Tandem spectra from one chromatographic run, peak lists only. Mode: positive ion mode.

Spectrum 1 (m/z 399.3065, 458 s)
| m/z | rel. int. |
|---|---|
| 311.296 | 10 |
| 399.308 | 100 |

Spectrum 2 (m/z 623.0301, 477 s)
| m/z | rel. int. |
|---|---|
| 331.955 | 11 |
| 333.942 | 5 |
| 351.959 | 8 |
| 373.961 | 9 |
| 393.971 | 18 |
| 395.969 | 5 |
| 413.976 | 16 |
| 415.970 | 14 |
| 455.988 | 19 |
| 457.991 | 7 |
| 475.994 | 18 |
| 477.989 | 32 |
| 478.993 | 5 |
| 540.005 | 98 |
| 541.010 | 10 |
| 558.019 | 23 |
| 623.033 | 100 |

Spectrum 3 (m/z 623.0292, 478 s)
| m/z | rel. int. |
|---|---|
| 289.941 | 5 |
| 290.011 | 4 |
| 290.931 | 5 |
| 311.943 | 4 |
| 331.951 | 9 |
| 349.963 | 5 |
| 351.961 | 4 |
| 352.943 | 5 |
| 391.968 | 5 |
| 393.971 | 18 |
| 395.962 | 6 |
| 411.984 | 4 |
| 413.976 | 6 |
| 414.967 | 4 |
| 415.971 | 12 |
| 416.949 | 4 |
| 455.991 | 19 |
| 457.985 | 6 |
| 475.995 | 21 |
| 477.992 | 31 |
| 478.996 | 4 |
| 540.007 | 95 |
| 541.015 | 8 |
| 558.017 | 35 |
| 623.032 | 100 |

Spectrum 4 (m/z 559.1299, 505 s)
| m/z | rel. int. |
|---|---|
| 80.948 | 5 |
| 223.069 | 4 |
| 227.040 | 9 |
| 356.067 | 6 |
| 357.066 | 12 |
| 559.128 | 100 |

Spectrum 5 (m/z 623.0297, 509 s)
| m/z | rel. int. |
|---|---|
| 269.940 | 7 |
| 274.929 | 4 |
| 287.938 | 5 |
| 291.941 | 5 |
| 331.952 | 4 |
| 333.948 | 4 |
| 349.965 | 4 |
| 351.963 | 6 |
| 353.955 | 5 |
| 371.973 | 4 |
| 393.969 | 13 |
| 395.967 | 4 |
| 413.974 | 12 |
| 415.969 | 13 |
| 455.983 | 15 |
| 457.986 | 6 |
| 475.995 | 16 |
| 477.988 | 34 |
| 478.980 | 4 |
| 540.006 | 70 |
| 541.005 | 7 |
| 558.019 | 22 |
| 623.034 | 100 |

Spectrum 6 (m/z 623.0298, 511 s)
| m/z | rel. int. |
|---|---|
| 125.990 | 5 |
| 184.884 | 5 |
| 287.946 | 5 |
| 331.957 | 5 |
| 333.948 | 4 |
| 393.973 | 16 |
| 395.963 | 4 |
| 413.977 | 8 |
| 415.969 | 14 |
| 455.987 | 16 |
| 457.979 | 5 |
| 475.994 | 17 |
| 477.990 | 34 |
| 478.982 | 5 |
| 540.004 | 92 |
| 541.012 | 8 |
| 558.015 | 26 |
| 559.022 | 4 |
| 623.031 | 100 |

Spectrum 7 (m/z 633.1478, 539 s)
| m/z | rel. int. |
|---|---|
| 64.975 | 6 |
| 158.968 | 6 |
| 300.805 | 6 |
| 633.153 | 100 |

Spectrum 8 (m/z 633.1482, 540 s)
| m/z | rel. int. |
|---|---|
| 80.946 | 1 |
| 223.064 | 2 |
| 225.046 | 2 |
| 226.035 | 1 |
| 266.999 | 1 |
| 282.047 | 1 |
| 283.042 | 1 |
| 286.011 | 2 |
| 287.004 | 2 |
| 300.059 | 1 |
| 301.071 | 2 |
| 302.053 | 1 |
| 355.068 | 6 |
| 356.066 | 3 |
| 357.073 | 2 |
| 358.071 | 2 |
| 361.022 | 1 |
| 373.101 | 1 |
| 431.079 | 1 |
| 633.151 | 100 |

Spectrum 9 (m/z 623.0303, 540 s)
| m/z | rel. int. |
|---|---|
| 125.989 | 5 |
| 223.064 | 4 |
| 267.000 | 5 |
| 281.052 | 4 |
| 289.940 | 5 |
| 291.940 | 4 |
| 292.004 | 5 |
| 331.955 | 5 |
| 351.961 | 10 |
| 355.068 | 10 |
| 393.967 | 12 |
| 395.965 | 6 |
| 411.982 | 4 |
| 413.975 | 18 |
| 415.972 | 10 |
| 455.993 | 20 |
| 457.985 | 6 |
| 475.990 | 21 |
| 477.991 | 19 |
| 540.003 | 84 |
| 541.011 | 12 |
| 558.016 | 28 |
| 623.034 | 100 |

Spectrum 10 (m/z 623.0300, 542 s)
| m/z | rel. int. |
|---|---|
| 125.990 | 4 |
| 289.945 | 9 |
| 290.929 | 4 |
| 331.954 | 18 |
| 351.958 | 4 |
| 355.067 | 4 |
| 393.971 | 15 |
| 395.968 | 4 |
| 413.973 | 17 |
| 415.968 | 5 |
| 455.989 | 11 |
| 456.984 | 4 |
| 457.979 | 6 |
| 475.990 | 12 |
| 477.991 | 31 |
| 540.005 | 85 |
| 541.011 | 12 |
| 558.020 | 33 |
| 559.023 | 8 |
| 623.031 | 100 |

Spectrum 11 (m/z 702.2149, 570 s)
| m/z | rel. int. |
|---|---|
| 73.047 | 22 |
| 184.886 | 12 |
| 223.061 | 33 |
| 224.062 | 16 |
| 266.999 | 17 |
| 281.051 | 20 |
| 285.007 | 21 |
| 287.003 | 9 |
| 299.062 | 42 |
| 355.068 | 100 |
| 356.074 | 30 |
| 357.065 | 26 |
| 358.068 | 8 |
| 359.029 | 42 |
| 360.027 | 13 |
| 371.100 | 45 |
| 373.091 | 11 |
| 429.087 | 20 |
| 430.090 | 24 |
| 431.084 | 11 |

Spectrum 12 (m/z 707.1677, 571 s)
| m/z | rel. int. |
|---|---|
| 73.044 | 1 |
| 80.946 | 1 |
| 167.055 | 2 |
| 223.059 | 2 |
| 224.063 | 2 |
| 225.060 | 2 |
| 281.048 | 1 |
| 286.011 | 1 |
| 287.006 | 1 |
| 299.060 | 4 |
| 300.064 | 2 |
| 303.054 | 1 |
| 342.039 | 1 |
| 355.070 | 2 |
| 356.072 | 4 |
| 357.065 | 6 |
| 359.022 | 3 |
| 360.030 | 2 |
| 361.027 | 3 |
| 372.098 | 2 |
| 431.083 | 1 |
| 707.169 | 100 |

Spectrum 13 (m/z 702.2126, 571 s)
| m/z | rel. int. |
|---|---|
| 73.043 | 13 |
| 167.052 | 6 |
| 196.032 | 7 |
| 223.063 | 26 |
| 225.043 | 12 |
| 267.000 | 9 |
| 281.054 | 11 |
| 285.010 | 26 |
| 286.009 | 8 |
| 297.085 | 17 |
| 299.063 | 22 |
| 300.066 | 8 |
| 301.072 | 9 |
| 341.020 | 14 |
| 355.070 | 100 |
| 356.067 | 51 |
| 357.063 | 19 |
| 358.065 | 9 |
| 359.027 | 29 |
| 360.032 | 16 |
| 361.027 | 10 |
| 371.103 | 29 |
| 373.098 | 11 |
| 423.949 | 7 |
| 429.090 | 20 |
| 430.086 | 11 |
| 431.087 | 11 |
| 445.120 | 10 |

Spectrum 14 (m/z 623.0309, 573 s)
| m/z | rel. int. |
|---|---|
| 331.951 | 9 |
| 351.958 | 5 |
| 373.965 | 4 |
| 393.967 | 11 |
| 395.960 | 5 |
| 413.975 | 11 |
| 415.968 | 11 |
| 455.993 | 11 |
| 457.981 | 4 |
| 475.991 | 15 |
| 477.990 | 21 |
| 540.004 | 92 |
| 541.008 | 9 |
| 558.015 | 28 |
| 623.031 | 100 |

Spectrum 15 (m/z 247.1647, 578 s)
| m/z | rel. int. |
|---|---|
| 66.034 | 6 |
| 83.059 | 14 |
| 107.058 | 15 |
| 119.952 | 6 |
| 124.086 | 100 |
| 125.089 | 9 |
| 148.085 | 8 |
| 165.115 | 8 |

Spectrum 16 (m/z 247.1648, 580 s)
| m/z | rel. int. |
|---|---|
| 83.061 | 8 |
| 107.058 | 10 |
| 124.085 | 100 |
| 125.090 | 6 |
| 165.111 | 10 |

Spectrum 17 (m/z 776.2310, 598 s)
| m/z | rel. int. |
|---|---|
| 73.047 | 6 |
| 149.043 | 10 |
| 223.062 | 33 |
| 225.040 | 7 |
| 225.063 | 5 |
| 281.052 | 17 |
| 283.052 | 9 |
| 285.012 | 6 |
| 286.008 | 10 |
| 297.077 | 7 |
| 299.061 | 42 |
| 300.063 | 13 |
| 342.021 | 8 |
| 355.068 | 100 |
| 356.070 | 60 |
| 357.067 | 26 |
| 359.029 | 42 |
| 360.028 | 8 |
| 361.025 | 7 |
| 371.099 | 56 |
| 372.103 | 26 |
| 373.092 | 10 |
| 429.086 | 18 |
| 430.087 | 14 |
| 445.118 | 8 |
| 446.124 | 13 |
| 447.119 | 8 |
| 503.102 | 13 |

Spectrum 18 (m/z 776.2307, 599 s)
| m/z | rel. int. |
|---|---|
| 149.043 | 10 |
| 223.062 | 29 |
| 225.042 | 9 |
| 281.052 | 18 |
| 285.009 | 11 |
| 297.080 | 11 |
| 299.061 | 40 |
| 300.061 | 10 |
| 301.060 | 5 |
| 341.019 | 15 |
| 342.020 | 5 |
| 355.069 | 100 |
| 356.068 | 24 |
| 357.065 | 22 |
| 358.068 | 6 |
| 359.028 | 22 |
| 360.028 | 15 |
| 361.025 | 10 |
| 371.101 | 34 |
| 372.104 | 8 |
| 373.099 | 7 |
| 415.035 | 5 |
| 429.088 | 19 |
| 430.087 | 14 |
| 431.088 | 9 |
| 445.121 | 10 |
| 446.122 | 5 |
| 447.110 | 4 |

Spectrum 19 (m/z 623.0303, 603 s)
| m/z | rel. int. |
|---|---|
| 291.935 | 4 |
| 310.990 | 4 |
| 331.955 | 5 |
| 351.961 | 6 |
| 393.968 | 11 |
| 413.979 | 10 |
| 415.975 | 16 |
| 455.986 | 18 |
| 475.993 | 20 |
| 477.990 | 51 |
| 540.007 | 90 |
| 541.009 | 12 |
| 558.015 | 19 |
| 623.033 | 100 |

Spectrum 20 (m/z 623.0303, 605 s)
| m/z | rel. int. |
|---|---|
| 248.981 | 5 |
| 290.923 | 5 |
| 331.953 | 9 |
| 391.978 | 7 |
| 393.968 | 16 |
| 413.982 | 9 |
| 415.970 | 12 |
| 455.988 | 14 |
| 457.990 | 5 |
| 475.992 | 15 |
| 477.992 | 21 |
| 478.981 | 6 |
| 540.007 | 77 |
| 541.008 | 7 |
| 558.016 | 17 |
| 560.018 | 4 |
| 623.032 | 100 |

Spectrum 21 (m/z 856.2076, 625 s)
| m/z | rel. int. |
|---|---|
| 149.044 | 11 |
| 223.059 | 15 |
| 281.053 | 23 |
| 287.001 | 10 |
| 297.085 | 16 |
| 298.073 | 12 |
| 299.069 | 22 |
| 301.058 | 13 |
| 355.067 | 77 |
| 356.070 | 74 |
| 357.070 | 91 |
| 358.066 | 27 |
| 359.028 | 25 |
| 360.030 | 23 |
| 361.023 | 11 |
| 371.101 | 32 |
| 372.100 | 37 |
| 373.096 | 48 |
| 374.097 | 24 |
| 375.093 | 14 |
| 429.088 | 17 |
| 430.090 | 18 |
| 431.088 | 41 |
| 445.117 | 12 |
| 446.118 | 15 |
| 447.118 | 22 |
| 449.121 | 9 |
| 856.208 | 100 |

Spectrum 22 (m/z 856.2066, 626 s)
| m/z | rel. int. |
|---|---|
| 223.062 | 34 |
| 225.057 | 11 |
| 281.045 | 13 |
| 283.046 | 11 |
| 297.082 | 17 |
| 298.080 | 17 |
| 299.064 | 22 |
| 300.061 | 18 |
| 301.061 | 22 |
| 343.019 | 12 |
| 355.071 | 100 |
| 356.068 | 84 |
| 357.069 | 87 |
| 358.067 | 37 |
| 359.027 | 21 |
| 360.026 | 20 |
| 361.028 | 12 |
| 371.101 | 45 |
| 372.100 | 53 |
| 373.098 | 43 |
| 374.098 | 27 |
| 429.086 | 12 |
| 430.089 | 27 |
| 431.088 | 35 |
| 432.084 | 13 |
| 446.120 | 23 |
| 447.116 | 30 |
| 856.214 | 68 |

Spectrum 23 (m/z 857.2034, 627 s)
| m/z | rel. int. |
|---|---|
| 73.044 | 5 |
| 223.059 | 10 |
| 225.058 | 5 |
| 297.135 | 6 |
| 299.060 | 7 |
| 300.060 | 5 |
| 301.060 | 11 |
| 304.065 | 5 |
| 315.155 | 4 |
| 355.067 | 21 |
| 356.068 | 20 |
| 357.066 | 25 |
| 358.069 | 22 |
| 359.035 | 8 |
| 360.032 | 5 |
| 361.021 | 4 |
| 362.023 | 4 |
| 371.100 | 6 |
| 372.103 | 17 |
| 373.094 | 8 |
| 374.102 | 8 |
| 375.101 | 9 |
| 429.095 | 9 |
| 431.087 | 19 |
| 432.088 | 7 |
| 447.132 | 5 |
| 855.209 | 100 |
| 857.201 | 65 |

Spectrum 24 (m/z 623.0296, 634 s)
| m/z | rel. int. |
|---|---|
| 331.948 | 5 |
| 351.963 | 4 |
| 393.970 | 10 |
| 413.979 | 6 |
| 415.971 | 6 |
| 455.990 | 10 |
| 457.987 | 5 |
| 476.003 | 6 |
| 477.988 | 27 |
| 540.005 | 73 |
| 541.013 | 11 |
| 558.013 | 13 |
| 623.030 | 100 |

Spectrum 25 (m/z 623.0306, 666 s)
| m/z | rel. int. |
|---|---|
| 90.979 | 11 |
| 209.074 | 15 |
| 242.848 | 12 |
| 245.935 | 11 |
| 287.160 | 12 |
| 353.947 | 11 |
| 393.970 | 12 |
| 395.966 | 20 |
| 413.979 | 27 |
| 453.187 | 10 |
| 455.988 | 26 |
| 457.987 | 10 |
| 476.008 | 16 |
| 477.987 | 31 |
| 478.040 | 9 |
| 478.978 | 11 |
| 540.004 | 86 |
| 541.005 | 10 |
| 558.021 | 31 |
| 602.050 | 9 |
| 621.355 | 11 |
| 623.033 | 100 |

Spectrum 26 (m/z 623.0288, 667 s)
| m/z | rel. int. |
|---|---|
| 80.946 | 13 |
| 90.974 | 18 |
| 181.081 | 19 |
| 226.965 | 10 |
| 274.935 | 11 |
| 289.941 | 11 |
| 311.148 | 14 |
| 353.962 | 11 |
| 393.968 | 10 |
| 415.975 | 20 |
| 455.980 | 12 |
| 475.993 | 14 |
| 477.995 | 21 |
| 478.989 | 9 |
| 540.002 | 100 |
| 558.006 | 17 |
| 623.027 | 98 |

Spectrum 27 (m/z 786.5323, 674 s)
| m/z | rel. int. |
|---|---|
| 122.094 | 31 |
| 124.085 | 100 |
| 125.086 | 14 |
| 216.921 | 13 |
| 226.956 | 12 |
| 297.131 | 5 |
| 336.918 | 6 |
| 385.179 | 6 |
| 402.244 | 5 |
| 495.263 | 8 |
| 497.243 | 6 |
| 551.329 | 15 |
| 552.333 | 12 |
| 607.394 | 43 |
| 608.396 | 22 |
| 663.453 | 50 |
| 664.466 | 16 |
| 783.176 | 11 |

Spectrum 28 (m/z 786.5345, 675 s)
| m/z | rel. int. |
|---|---|
| 122.094 | 37 |
| 124.085 | 100 |
| 125.090 | 7 |
| 226.950 | 5 |
| 495.265 | 5 |
| 551.328 | 15 |
| 552.329 | 5 |
| 607.391 | 29 |
| 608.394 | 14 |
| 663.453 | 46 |
| 664.455 | 13 |
| 665.456 | 4 |

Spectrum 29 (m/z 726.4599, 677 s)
| m/z | rel. int. |
|---|---|
| 685.436 | 100 |
| 686.440 | 44 |
| 687.443 | 11 |

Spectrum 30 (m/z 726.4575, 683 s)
| m/z | rel. int. |
|---|---|
| 685.438 | 100 |
| 686.437 | 50 |
| 687.439 | 20 |
| 688.447 | 5 |

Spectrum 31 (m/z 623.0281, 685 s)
| m/z | rel. int. |
|---|---|
| 64.976 | 16 |
| 80.947 | 16 |
| 107.963 | 11 |
| 140.974 | 14 |
| 148.979 | 11 |
| 158.961 | 17 |
| 200.951 | 13 |
| 216.919 | 11 |
| 226.954 | 22 |
| 251.087 | 13 |
| 292.921 | 12 |
| 311.100 | 13 |
| 312.928 | 10 |
| 325.130 | 13 |
| 351.958 | 15 |
| 375.286 | 10 |
| 393.970 | 19 |
| 427.196 | 13 |
| 475.999 | 24 |
| 477.989 | 46 |
| 540.007 | 58 |
| 541.023 | 13 |
| 558.021 | 18 |
| 559.519 | 18 |
| 620.405 | 17 |
| 623.032 | 100 |

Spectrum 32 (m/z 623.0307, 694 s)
| m/z | rel. int. |
|---|---|
| 158.967 | 30 |
| 183.060 | 21 |
| 200.950 | 35 |
| 216.920 | 40 |
| 226.951 | 61 |
| 280.886 | 18 |
| 287.090 | 23 |
| 323.139 | 23 |
| 331.956 | 20 |
| 355.181 | 18 |
| 379.188 | 19 |
| 381.157 | 18 |
| 415.975 | 18 |
| 455.987 | 26 |
| 475.996 | 32 |
| 477.992 | 46 |
| 540.006 | 97 |
| 558.019 | 29 |
| 619.390 | 22 |
| 621.276 | 17 |
| 623.030 | 100 |

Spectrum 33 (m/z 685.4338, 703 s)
| m/z | rel. int. |
|---|---|
| 137.057 | 3 |
| 158.961 | 6 |
| 195.097 | 3 |
| 207.098 | 2 |
| 216.919 | 4 |
| 218.918 | 2 |
| 226.951 | 4 |
| 284.967 | 2 |
| 561.275 | 2 |
| 685.436 | 100 |

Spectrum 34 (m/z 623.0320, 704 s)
| m/z | rel. int. |
|---|---|
| 90.975 | 42 |
| 137.055 | 24 |
| 158.961 | 28 |
| 216.928 | 79 |
| 226.953 | 100 |
| 248.986 | 21 |
| 393.962 | 27 |
| 455.992 | 36 |
| 477.988 | 24 |
| 540.004 | 70 |
| 619.365 | 21 |
| 621.403 | 31 |
| 623.033 | 96 |

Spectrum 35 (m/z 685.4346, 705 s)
| m/z | rel. int. |
|---|---|
| 90.975 | 4 |
| 140.064 | 3 |
| 158.962 | 4 |
| 216.927 | 4 |
| 226.948 | 12 |
| 235.122 | 4 |
| 237.108 | 4 |
| 281.130 | 2 |
| 284.959 | 2 |
| 683.311 | 3 |
| 685.436 | 100 |

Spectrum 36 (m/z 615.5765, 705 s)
| m/z | rel. int. |
|---|---|
| 90.974 | 6 |
| 132.986 | 10 |
| 158.964 | 8 |
| 209.078 | 5 |
| 218.920 | 8 |
| 251.121 | 7 |
| 615.578 | 100 |

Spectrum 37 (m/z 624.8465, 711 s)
| m/z | rel. int. |
|---|---|
| 216.921 | 6 |
| 226.950 | 14 |
| 622.027 | 100 |
| 623.032 | 13 |

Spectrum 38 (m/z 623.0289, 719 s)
| m/z | rel. int. |
|---|---|
| 64.980 | 14 |
| 90.976 | 42 |
| 123.042 | 16 |
| 132.985 | 15 |
| 148.982 | 15 |
| 158.962 | 33 |
| 181.087 | 20 |
| 200.957 | 36 |
| 216.920 | 53 |
| 218.916 | 19 |
| 226.950 | 49 |
| 265.114 | 18 |
| 279.080 | 15 |
| 280.895 | 16 |
| 295.156 | 17 |
| 311.160 | 16 |
| 331.961 | 18 |
| 352.799 | 15 |
| 413.991 | 21 |
| 455.989 | 25 |
| 467.269 | 15 |
| 475.993 | 13 |
| 477.984 | 44 |
| 540.008 | 100 |
| 541.007 | 22 |
| 558.025 | 35 |
| 621.419 | 19 |
| 623.035 | 100 |

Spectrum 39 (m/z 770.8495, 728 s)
| m/z | rel. int. |
|---|---|
| 158.962 | 9 |
| 226.950 | 100 |
| 294.937 | 7 |
| 362.925 | 43 |
| 430.912 | 32 |
| 498.900 | 6 |

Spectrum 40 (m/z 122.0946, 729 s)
| m/z | rel. int. |
|---|---|
| 65.038 | 6 |
| 77.037 | 28 |
| 78.043 | 6 |
| 79.053 | 47 |
| 80.048 | 12 |
| 92.049 | 10 |
| 95.047 | 7 |
| 105.044 | 13 |
| 106.064 | 100 |
| 107.070 | 46 |
| 120.079 | 38 |
| 122.094 | 55 |

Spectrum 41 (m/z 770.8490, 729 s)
| m/z | rel. int. |
|---|---|
| 90.975 | 5 |
| 158.964 | 8 |
| 226.951 | 100 |
| 294.937 | 9 |
| 362.923 | 29 |
| 430.914 | 24 |
| 498.902 | 7 |

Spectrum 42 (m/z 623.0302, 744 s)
| m/z | rel. int. |
|---|---|
| 291.938 | 5 |
| 331.954 | 7 |
| 351.958 | 5 |
| 353.956 | 4 |
| 393.967 | 18 |
| 413.977 | 10 |
| 415.971 | 12 |
| 455.989 | 12 |
| 457.985 | 5 |
| 475.993 | 17 |
| 477.987 | 28 |
| 478.976 | 4 |
| 540.006 | 82 |
| 541.008 | 9 |
| 558.014 | 23 |
| 623.033 | 100 |

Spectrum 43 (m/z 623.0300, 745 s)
| m/z | rel. int. |
|---|---|
| 269.938 | 4 |
| 291.936 | 5 |
| 331.953 | 7 |
| 351.962 | 7 |
| 393.969 | 14 |
| 413.977 | 11 |
| 415.968 | 11 |
| 455.988 | 17 |
| 475.995 | 19 |
| 477.988 | 27 |
| 478.993 | 5 |
| 540.005 | 90 |
| 541.008 | 9 |
| 558.015 | 28 |
| 623.033 | 100 |

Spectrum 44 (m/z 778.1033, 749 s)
| m/z | rel. int. |
|---|---|
| 157.045 | 12 |
| 157.082 | 100 |
| 158.086 | 15 |

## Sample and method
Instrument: maXis
Run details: run type: blank
Title: IBD Severity Part 2 Human Samples
Tags: Human, IBD, Fecal, Serum
